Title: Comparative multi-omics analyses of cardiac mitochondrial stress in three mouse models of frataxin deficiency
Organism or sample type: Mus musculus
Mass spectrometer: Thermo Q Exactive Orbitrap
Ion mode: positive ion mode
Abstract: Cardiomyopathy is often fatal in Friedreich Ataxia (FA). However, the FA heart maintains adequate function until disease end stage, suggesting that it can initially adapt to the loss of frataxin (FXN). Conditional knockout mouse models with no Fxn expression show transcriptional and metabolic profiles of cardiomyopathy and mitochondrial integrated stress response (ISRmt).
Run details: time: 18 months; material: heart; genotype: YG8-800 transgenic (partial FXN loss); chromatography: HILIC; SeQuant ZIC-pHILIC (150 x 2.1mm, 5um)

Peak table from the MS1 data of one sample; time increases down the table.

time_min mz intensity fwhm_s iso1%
9.85 798.915 1.2e5 6 -
9.85 916.475 1.1e5 7 -
9.85 732.878 1.1e5 6 -
9.85 255.093 1.1e5 24 -
9.85 128.070 9.3e4 47 -
9.85 417.200 5.8e4 12 -
9.87 132.043 2.2e5 12 -
9.87 259.107 1.8e5 13 -
9.89 721.889 7.2e4 12 -
9.89 230.078 6.9e4 8 -
9.91 177.074 1.7e5 19 -
9.93 918.492 5.2e5 13 69
9.93 984.028 4.4e5 11 88
9.95 547.268 3.1e5 23 -
9.95 995.017 1.8e5 13 -
9.97 852.958 4.4e5 13 79
9.97 170.032 3.5e5 26 -
9.97 132.446 3.4e5 17 -
9.97 787.924 3.0e5 8 140
9.97 87.055 2.6e5 8 -
9.99 863.947 2.2e5 10 77
10.01 132.106 2.3e5 18 -
10.01 578.415 2.1e5 11 -
10.01 798.914 1.4e5 6 -
10.01 84.081 6.7e4 13 -
10.03 809.404 3.0e5 19 40
10.05 678.335 4.3e5 20 -
10.05 376.175 3.7e5 10 -
10.05 229.154 2.2e5 23 -
10.05 754.372 2.2e5 6 -
10.05 112.050 1.4e5 16 -
10.05 929.482 1.0e5 17 -
10.05 605.302 1.0e5 8 -
10.05 231.093 5.7e4 10 -
10.07 249.155 5.0e5 28 -
10.07 102.055 4.4e5 14 -
10.07 190.130 3.4e5 10 -
10.07 383.147 2.0e5 6 -
10.07 128.070 1.2e5 16 -
10.07 325.153 1.2e5 7 -
10.07 221.110 9.8e4 19 -
10.07 102.066 9.4e4 20 -
10.07 239.102 8.0e4 6 -
10.09 129.066 3.5e5 14 -
10.09 74.060 3.2e5 14 -
10.09 201.117 1.9e5 10 -
10.09 519.230 1.4e5 5 -
10.09 115.063 1.3e5 17 -
10.09 126.055 1.2e5 82 -
10.09 228.080 1.2e5 7 -
10.11 252.077 4.5e5 7 -
10.11 184.090 3.5e5 11 -
10.11 91.052 1.5e5 16 -
10.11 176.040 1.3e5 5 -
10.11 127.032 1.2e5 8 -
10.11 389.103 9.2e4 13 -
10.11 272.017 8.8e4 11 -
10.11 457.168 8.7e4 5 -
10.11 213.072 8.5e4 5 -
10.11 267.171 8.3e4 16 -
10.11 115.086 7.3e4 6 -
10.13 287.145 4.3e5 7 -
10.13 169.985 3.6e5 5 -
10.13 142.086 3.1e5 10 -
10.13 234.077 2.4e5 7 -
10.13 262.109 2.2e5 8 -
10.13 206.077 2.1e5 20 -
10.13 85.028 1.6e5 5 -
10.13 111.075 1.5e5 12 -
10.13 181.028 1.5e5 19 -
10.13 248.170 1.0e5 11 -
10.13 113.071 8.0e4 18 -
10.13 377.092 7.7e4 5 -
10.13 290.171 3.8e4 6 -
10.15 95.060 4.5e5 40 -
10.15 157.074 3.9e5 7 -
10.15 119.089 1.2e5 18 -
10.15 177.123 1.1e5 7 -
10.15 185.165 9.4e4 17 -
10.15 247.128 8.7e4 10 -
10.15 404.087 8.4e4 6 -
10.15 102.091 8.2e4 26 -
10.15 295.000 6.8e4 5 -
10.15 210.054 6.0e4 8 -
10.15 72.081 5.8e4 19 -
10.17 112.087 3.6e5 20 -
10.17 246.181 2.5e5 10 -
10.17 269.039 2.2e5 7 -
10.17 164.136 1.4e5 14 -
10.17 203.114 1.3e5 8 -
10.17 420.014 1.0e5 6 -
10.17 115.095 8.6e4 18 -
10.17 126.103 8.1e4 10 -
10.17 103.086 7.6e4 6 -
10.17 304.175 6.6e4 13 -
10.17 165.113 6.6e4 11 -
10.17 94.052 6.0e4 8 -
10.17 367.164 5.8e4 10 -
10.17 400.028 5.7e4 14 -
10.17 759.221 5.3e4 10 -
